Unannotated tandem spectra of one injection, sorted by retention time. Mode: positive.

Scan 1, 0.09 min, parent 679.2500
strong (>30%): 337.105 365.135
medium (5-30%): 338.108 366.138
weak (<5%): 337.039 339.107 365.020 367.141

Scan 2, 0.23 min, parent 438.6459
strong (>30%): 138.055 245.051 263.062
medium (5-30%): 126.055 139.059 143.018 144.066 161.029 168.065 185.030 187.044 203.041 204.086 305.071

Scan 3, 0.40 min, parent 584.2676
strong (>30%): 338.172 368.183
medium (5-30%): 147.077 164.107 196.133 201.087 225.087 230.139 260.160 339.169 350.172 369.184 386.194 548.246

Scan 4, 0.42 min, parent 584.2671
strong (>30%): 338.171 339.159 368.183
medium (5-30%): 147.077 164.107 196.132 201.087 225.087 260.161 350.172 369.174 386.194 387.180 405.189

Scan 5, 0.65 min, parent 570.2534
strong (>30%): 324.157 354.168
medium (5-30%): 96.045 166.086 179.081 187.108 212.092 229.119 307.130 325.155 337.106 337.142 355.689 372.179

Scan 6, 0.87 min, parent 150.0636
strong (>30%): 95.050 105.036
medium (5-30%): 77.040 106.038
weak (<5%): 96.052

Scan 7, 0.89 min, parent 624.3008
strong (>30%): 622.032
medium (5-30%): 378.205 540.008 588.278
weak (<5%): 187.110 230.140 379.209 392.195 408.217 426.226 444.235 477.991 558.019 606.291

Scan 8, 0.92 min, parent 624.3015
strong (>30%): 622.034
medium (5-30%): 378.205 540.010 588.282
weak (<5%): 187.109 230.140 379.208 392.196 408.217 426.228 444.239 477.992 558.020 589.281

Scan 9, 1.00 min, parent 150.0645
strong (>30%): 105.035
medium (5-30%): 77.040 95.050
weak (<5%): 106.050

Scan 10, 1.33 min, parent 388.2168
strong (>30%): 230.141
medium (5-30%): 116.072 164.109 212.131 229.156 231.144 242.105 248.153 307.168 337.180 355.189 373.200
weak (<5%): 194.118 216.126

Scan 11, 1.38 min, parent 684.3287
strong (>30%): 438.228 468.241
medium (5-30%): 196.135 230.142 277.196 305.189 307.206 325.145 335.200 366.142 439.232 450.231 469.242 504.258

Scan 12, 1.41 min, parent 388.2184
strong (>30%): 230.141
medium (5-30%): 116.072 128.110 164.110 194.122 212.131 216.125 231.144 248.153 307.168 355.191 373.204
weak (<5%): 184.098 242.102

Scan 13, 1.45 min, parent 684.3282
strong (>30%): 277.195 438.229 468.242
medium (5-30%): 164.109 196.136 230.142 305.190 307.203 325.143 335.199 439.233 450.229 469.244 504.263

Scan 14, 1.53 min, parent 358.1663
strong (>30%): 86.099 105.035 129.067 163.076 197.131
medium (5-30%): 84.045 88.042 116.034 134.047 149.061 169.138 198.134
weak (<5%): 87.102 128.110

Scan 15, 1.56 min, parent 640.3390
strong (>30%): 277.196 394.240 424.251
medium (5-30%): 164.110 194.120 230.141 278.198 281.152 305.192 307.209 335.204 395.242 406.241 425.254

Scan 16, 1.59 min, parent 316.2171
strong (>30%): 105.036 149.062
medium (5-30%): 150.065 159.068 216.126
weak (<5%): 85.067 86.098 99.045 102.093 106.038 115.040 176.095 217.129 316.218

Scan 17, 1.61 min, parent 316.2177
strong (>30%): 105.035 149.062
medium (5-30%): 150.065 159.068 216.126 316.217
weak (<5%): 86.097 99.046 102.093 106.039 115.041 144.070 176.094 217.130

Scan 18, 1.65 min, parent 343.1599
strong (>30%): 105.035 163.078
medium (5-30%): 106.038 164.082 184.135
weak (<5%): 95.061 227.027

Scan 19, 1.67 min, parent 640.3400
strong (>30%): 277.195 394.240
medium (5-30%): 164.109 196.136 230.141 278.198 281.155 305.190 307.206 335.202 392.199 395.243 406.241 424.252

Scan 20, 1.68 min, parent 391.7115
strong (>30%): 230.143
medium (5-30%): 116.073 129.105 150.093 164.110 198.118 212.131 216.126 231.146 307.171 308.167 309.185 338.175 355.193

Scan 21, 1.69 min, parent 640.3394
strong (>30%): 277.195 394.241 424.252
medium (5-30%): 164.109 196.136 230.142 278.198 305.191 307.207 335.200 395.243 406.241 425.256 460.272

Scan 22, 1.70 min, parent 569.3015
strong (>30%): 323.201
medium (5-30%): 164.110 196.138 210.117 230.144 245.192 277.195 324.205 353.215 371.225 389.231
weak (<5%): 365.140 366.143 533.276

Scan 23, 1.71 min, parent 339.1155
strong (>30%): 337.109
medium (5-30%): 105.035 163.078
weak (<5%): 110.073

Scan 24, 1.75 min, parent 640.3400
strong (>30%): 277.196 394.240 424.251
medium (5-30%): 164.110 194.121 196.136 230.141 278.199 305.191 307.206 335.202 395.243 406.240 425.255

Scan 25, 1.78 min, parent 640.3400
strong (>30%): 277.195 394.240 424.251
medium (5-30%): 164.109 194.120 196.136 230.142 305.190 307.206 335.201 392.197 395.243 406.239 425.255

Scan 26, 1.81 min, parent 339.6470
strong (>30%): 105.036 163.078 337.109
medium (5-30%): 86.099 97.030 128.109 149.014 167.024 180.081 181.051 338.114
weak (<5%): 134.074 216.094

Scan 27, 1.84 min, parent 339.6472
strong (>30%): 105.035 163.078 337.111
medium (5-30%): 98.978 134.073 149.017 167.028 180.079 181.053 277.112 279.042 338.114
weak (<5%): 77.043 177.004

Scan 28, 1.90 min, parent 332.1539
strong (>30%): 149.062
medium (5-30%): 105.035 150.065
weak (<5%): 95.051 106.040 137.063 151.068 167.074 197.015 259.052

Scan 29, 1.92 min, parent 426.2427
strong (>30%): 125.109 153.105 181.100
medium (5-30%): 127.127 133.063 155.122 169.136 182.104 183.116 203.108 265.146
weak (<5%): 108.083 152.995 180.993

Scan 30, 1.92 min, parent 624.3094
strong (>30%): 622.040
medium (5-30%): 235.148 263.143 378.209 540.016
weak (<5%): 264.147 265.159 293.155 379.212 408.221 415.980 476.002 477.999 558.025

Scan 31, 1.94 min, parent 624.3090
strong (>30%): 622.041
medium (5-30%): 235.148 263.144 293.156 378.210 540.016
weak (<5%): 116.073 265.158 283.171 301.182 379.213 408.220 477.997 558.027

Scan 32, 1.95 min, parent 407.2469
strong (>30%): 212.132 230.143 323.202 371.225
medium (5-30%): 86.100 164.110 168.105 194.122 196.136 231.146 324.206 353.211 372.229 389.236

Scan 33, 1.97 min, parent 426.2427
strong (>30%): 125.110 153.105 181.100
medium (5-30%): 126.111 154.109 182.103 183.115 265.149
weak (<5%): 108.084 169.137 180.993 229.124 247.135 267.114

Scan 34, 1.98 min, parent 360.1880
strong (>30%): 105.035 163.078
medium (5-30%): 149.063 158.099 164.082 167.072 181.054 199.030 217.041 235.056
weak (<5%): 188.074

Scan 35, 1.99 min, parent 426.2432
strong (>30%): 125.109 153.105 181.101
medium (5-30%): 108.082 126.113 133.061 175.080 180.992 182.104 183.115 265.149
weak (<5%): 154.106 211.113 267.118

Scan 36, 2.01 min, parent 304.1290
strong (>30%): 137.062
medium (5-30%): 98.978 122.038 138.065 153.071 181.068 215.025 217.043
weak (<5%): 105.035

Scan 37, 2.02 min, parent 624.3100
strong (>30%): 263.144 622.041
medium (5-30%): 116.073 235.148 264.148 265.159 283.170 293.154 301.182 378.210 379.213 408.221 540.017
weak (<5%): 154.089

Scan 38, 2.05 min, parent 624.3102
strong (>30%): 263.144 378.210 622.041
medium (5-30%): 116.073 154.089 235.149 264.146 265.160 283.171 293.154 379.213 408.221 540.015
weak (<5%): 301.181

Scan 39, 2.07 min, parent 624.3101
strong (>30%): 235.148 263.144 378.210 622.041
medium (5-30%): 116.073 154.090 264.147 265.159 283.171 293.156 301.183 379.213 408.221 540.016

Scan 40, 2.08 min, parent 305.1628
strong (>30%): 137.062 305.164
medium (5-30%): 122.038 138.065
weak (<5%): 98.977 105.035 128.991 160.997

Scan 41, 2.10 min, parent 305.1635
strong (>30%): 137.063 305.163
weak (<5%): 94.045 105.039 122.039 138.065 153.071 158.999 181.067 215.026 219.020 233.075

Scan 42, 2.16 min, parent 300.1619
strong (>30%): 141.105 211.113
medium (5-30%): 85.042 96.083 113.037 113.110 137.063 142.108 169.101
weak (<5%): 86.098 89.061 122.038 124.078 212.114

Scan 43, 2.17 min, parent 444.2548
strong (>30%): 114.094 171.117 199.112
medium (5-30%): 72.082 86.099 133.064 143.122 153.106 181.101 200.115 233.084 246.151 284.202 354.084

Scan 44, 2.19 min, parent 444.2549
strong (>30%): 171.117 199.112
medium (5-30%): 86.098 114.094 125.110 133.064 143.121 153.106 172.120 181.102 185.132 200.115
weak (<5%): 213.131 246.152

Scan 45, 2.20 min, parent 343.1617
strong (>30%): 105.036 163.079
medium (5-30%): 106.040 153.059 154.068 185.084
weak (<5%): 86.098 125.060 141.108 164.081 181.054 211.112 235.052 316.136

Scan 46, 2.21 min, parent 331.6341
strong (>30%): 149.063
medium (5-30%): 105.036 150.068
weak (<5%): 106.039 116.073 174.115 215.029 275.116 279.046

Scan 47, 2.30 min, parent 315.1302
strong (>30%): 105.036 149.063
medium (5-30%): 150.067
weak (<5%): 95.051 102.094 106.040 123.119 130.069

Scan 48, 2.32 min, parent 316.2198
strong (>30%): 105.036 149.063
medium (5-30%): 102.094 123.119 150.067
weak (<5%): 81.072 95.053 103.095 106.040 115.042 128.110 316.219

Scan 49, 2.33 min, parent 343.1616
strong (>30%): 105.036 163.079
medium (5-30%): 106.041 125.062 153.057 154.064 164.082 181.054 185.086
weak (<5%): 129.107 140.051 341.201

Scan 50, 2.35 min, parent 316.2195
strong (>30%): 102.094 105.036 149.063
medium (5-30%): 123.120 150.067 316.219
weak (<5%): 81.073 84.083 95.053 103.097 106.040 115.041 128.109 243.063

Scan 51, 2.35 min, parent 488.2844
strong (>30%): 86.099 129.104 130.053 147.080 201.128 211.113 229.124
medium (5-30%): 148.083 202.134 217.124 260.167 300.162 307.137 358.164

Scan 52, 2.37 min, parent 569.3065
strong (>30%): 323.205
medium (5-30%): 164.111 196.138 210.118 230.144 245.192 277.198 324.208 353.216 371.228 389.239 533.285
weak (<5%): 86.099 186.117

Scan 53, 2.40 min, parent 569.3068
strong (>30%): 323.205
medium (5-30%): 86.099 164.111 196.138 210.118 230.144 245.192 277.198 324.208 353.216 371.228 372.231 389.239 533.285

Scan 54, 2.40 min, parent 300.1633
strong (>30%): 141.106 211.113
medium (5-30%): 85.042 96.083 113.110 142.109 169.101
weak (<5%): 86.099 113.038 114.113 124.079 155.123 170.104 212.116

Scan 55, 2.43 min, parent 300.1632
strong (>30%): 141.106 211.113
medium (5-30%): 85.043 96.084 113.110 142.108 169.102
weak (<5%): 73.042 86.099 98.100 113.038 124.079 144.107 212.116

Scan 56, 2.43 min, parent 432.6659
strong (>30%): 120.015 159.096 164.110 194.123 210.096 212.134 230.145 350.196
medium (5-30%): 97.030 130.068 141.106 196.139 237.108 398.219

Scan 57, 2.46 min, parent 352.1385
strong (>30%): 120.015 130.068 159.096 212.133 230.145
medium (5-30%): 74.009 162.043 164.110 174.041 194.085 196.138 210.096 217.048 231.147

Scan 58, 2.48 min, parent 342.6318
strong (>30%): 105.036 163.080
medium (5-30%): 106.039 120.010 164.083 230.144
weak (<5%): 86.099 95.052 130.068 138.058 153.050 159.091 181.054 185.085

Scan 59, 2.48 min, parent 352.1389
strong (>30%): 120.015 130.069 159.096 164.111 230.144
medium (5-30%): 162.042 174.041 186.042 194.122 196.139 210.096 212.134 217.048 231.149

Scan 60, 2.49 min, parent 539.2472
strong (>30%): 218.097 377.192
medium (5-30%): 185.086 246.092 331.184 337.114 359.178 378.197 539.253
weak (<5%): 141.103 190.100 200.085 247.094 251.135

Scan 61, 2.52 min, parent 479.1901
strong (>30%): 167.075 185.086 194.062 197.086 209.086 227.097 263.098 281.111
medium (5-30%): 153.060 178.066 195.069 210.090 251.098 251.132

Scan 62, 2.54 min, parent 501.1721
strong (>30%): 501.172
medium (5-30%): 185.086
weak (<5%): 153.059 154.066 186.092 219.023 223.066 232.067 237.034 259.072 295.055 313.071 317.091 403.105

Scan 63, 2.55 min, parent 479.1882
strong (>30%): 167.076 185.086 194.062 197.086 209.086 227.098
medium (5-30%): 153.059 170.062 178.066 182.062 195.070 251.098 263.097 281.107

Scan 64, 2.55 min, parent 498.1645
strong (>30%): 185.085
medium (5-30%): 133.053 153.059 154.065 170.060 186.088 194.061 197.086 209.088 227.096 259.076 281.108 317.096
weak (<5%): 268.078

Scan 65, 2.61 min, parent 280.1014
strong (>30%): 92.052 108.047 124.090 156.016 204.049
medium (5-30%): 110.063 122.075 125.093 186.038 205.052 213.119
weak (<5%): 93.058 125.076 157.018

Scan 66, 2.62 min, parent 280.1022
strong (>30%): 92.053 108.048 124.091 156.016 204.050
medium (5-30%): 95.063 110.063 122.075 125.093 186.038 205.052 213.120
weak (<5%): 109.051 157.018

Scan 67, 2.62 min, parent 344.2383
strong (>30%): 89.063 105.037 133.090 163.080
medium (5-30%): 106.039 134.094 164.083 177.119 186.154 188.136 327.213
weak (<5%): 133.066 150.060 283.183

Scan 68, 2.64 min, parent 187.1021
strong (>30%): 81.073 95.089 123.084
medium (5-30%): 67.058 79.057 93.072 96.093 105.048 105.073 151.078
weak (<5%): 82.077 95.051 124.088

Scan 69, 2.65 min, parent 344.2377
strong (>30%): 105.037 163.080
medium (5-30%): 72.085 89.063 106.042 133.089 164.080 181.051 188.133 261.074
weak (<5%): 84.084 86.100 177.120 186.157

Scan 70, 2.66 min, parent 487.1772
strong (>30%): 209.085 301.082
medium (5-30%): 302.084 303.078
weak (<5%): 144.108 146.074 180.107 210.088 226.032 301.018 311.169 319.088

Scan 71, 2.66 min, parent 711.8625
strong (>30%): 302.143 588.813 589.314 603.817 604.319
medium (5-30%): 129.106 182.124 199.114 227.109 307.138 436.188 500.250 589.814 621.827

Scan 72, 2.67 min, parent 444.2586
strong (>30%): 114.095 143.122 171.118 199.113
medium (5-30%): 72.084 86.099 125.111 133.065 153.107 172.121 181.102 185.134 200.116 246.151

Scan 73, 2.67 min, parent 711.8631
strong (>30%): 302.144 588.811 589.313 589.821 603.815 604.316
medium (5-30%): 129.106 182.123 199.113 307.138 436.185 500.248 594.813 622.330

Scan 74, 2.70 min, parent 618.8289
strong (>30%): 116.074 129.106 337.113 338.119 436.183 478.005 495.777 496.280 510.781 540.021
medium (5-30%): 199.114 307.130 373.186 558.036

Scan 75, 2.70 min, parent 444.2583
strong (>30%): 114.094 143.122 171.118 199.113
medium (5-30%): 86.099 125.111 133.065 153.106 172.123 181.103 185.136 200.117 233.085 246.152

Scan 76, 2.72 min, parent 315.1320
strong (>30%): 105.037 149.064
medium (5-30%): 150.067
weak (<5%): 77.043 95.054 98.099 106.042 151.044 151.069 155.123 158.122 169.138 215.144

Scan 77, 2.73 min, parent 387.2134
strong (>30%): 95.089 123.084 149.100 207.144
medium (5-30%): 119.089 135.121 147.121 151.079 151.152 161.137 165.132 179.148 189.133 208.147

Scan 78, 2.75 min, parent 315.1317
strong (>30%): 105.037 149.064
medium (5-30%): 150.067
weak (<5%): 95.053 98.099 106.040 112.116 158.123 169.138 215.144 243.158

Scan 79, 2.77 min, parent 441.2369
strong (>30%): 120.085 198.098 264.130 357.191
medium (5-30%): 121.088 130.069 139.043 230.124 311.188 358.191 359.206 387.206 388.206 405.212

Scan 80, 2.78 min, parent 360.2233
strong (>30%): 86.099 105.037 163.080 201.129
medium (5-30%): 128.111 132.106 156.105 166.092 175.108 183.119 184.138 212.099 229.127 247.137

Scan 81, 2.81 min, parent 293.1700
strong (>30%): 86.100 134.075 146.075 267.142
medium (5-30%): 105.038 120.059 132.061 135.082 136.089 161.088 173.086 175.103 191.117 268.143

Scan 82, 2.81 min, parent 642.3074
strong (>30%): 396.204
medium (5-30%): 164.112 196.139 205.104 230.145 283.118 318.191 397.207 408.208 426.217 444.226 462.238 606.287 624.297

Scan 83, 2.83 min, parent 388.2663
strong (>30%): 89.063 133.090
medium (5-30%): 114.095 128.109 134.095 146.031 177.119 243.085 371.238
weak (<5%): 86.102 100.024 178.120 219.164 283.185

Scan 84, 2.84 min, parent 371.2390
strong (>30%): 89.063 133.090
medium (5-30%): 95.051 129.106 134.094 144.086 149.064 177.118 369.205
weak (<5%): 90.064 99.048 320.114

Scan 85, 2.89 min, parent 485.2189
strong (>30%): 130.070 157.081 158.065 175.092 187.092 269.101 276.143 366.156
medium (5-30%): 159.096 185.076 232.116 241.104 304.139 367.159

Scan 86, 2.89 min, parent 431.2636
strong (>30%): 86.100 201.130
medium (5-30%): 155.123 202.133 203.145 229.127
weak (<5%): 87.103 114.098 133.065 183.118 184.102 204.151 230.128 259.095

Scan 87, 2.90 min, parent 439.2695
strong (>30%): 152.075 265.164
medium (5-30%): 153.079 154.091 237.166 238.170 266.166 296.183 368.227 437.263 439.269
weak (<5%): 180.081 181.103 357.188

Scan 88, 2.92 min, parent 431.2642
strong (>30%): 86.100 201.130 203.145
medium (5-30%): 110.075 155.120 158.122 181.056 202.131 229.126
weak (<5%): 105.036 151.050 159.076 183.118 342.212

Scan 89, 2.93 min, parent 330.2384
strong (>30%): 149.064
medium (5-30%): 105.037 116.111 150.068
weak (<5%): 84.085 86.099 95.052 98.102 123.120 126.056 137.064 161.065 183.192 330.237

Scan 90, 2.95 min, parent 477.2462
strong (>30%): 230.146 396.205 444.228 477.246
medium (5-30%): 86.100 164.112 188.077 194.124 196.140 205.104 212.135 283.117 397.208 426.216

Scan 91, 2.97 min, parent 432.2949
strong (>30%): 89.063 133.091 177.118
medium (5-30%): 134.095 178.120 249.076 327.211 415.264
weak (<5%): 84.085 86.101 181.058 221.143 227.114 416.273

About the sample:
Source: Homo sapiens
Mass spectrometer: maXis
Preparation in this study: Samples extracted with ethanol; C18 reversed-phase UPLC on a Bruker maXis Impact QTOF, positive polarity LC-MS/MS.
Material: feces
Clinical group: healthy late preterm infant
Method: C18 RP-UPLC maXis Impact positive mode
Keywords: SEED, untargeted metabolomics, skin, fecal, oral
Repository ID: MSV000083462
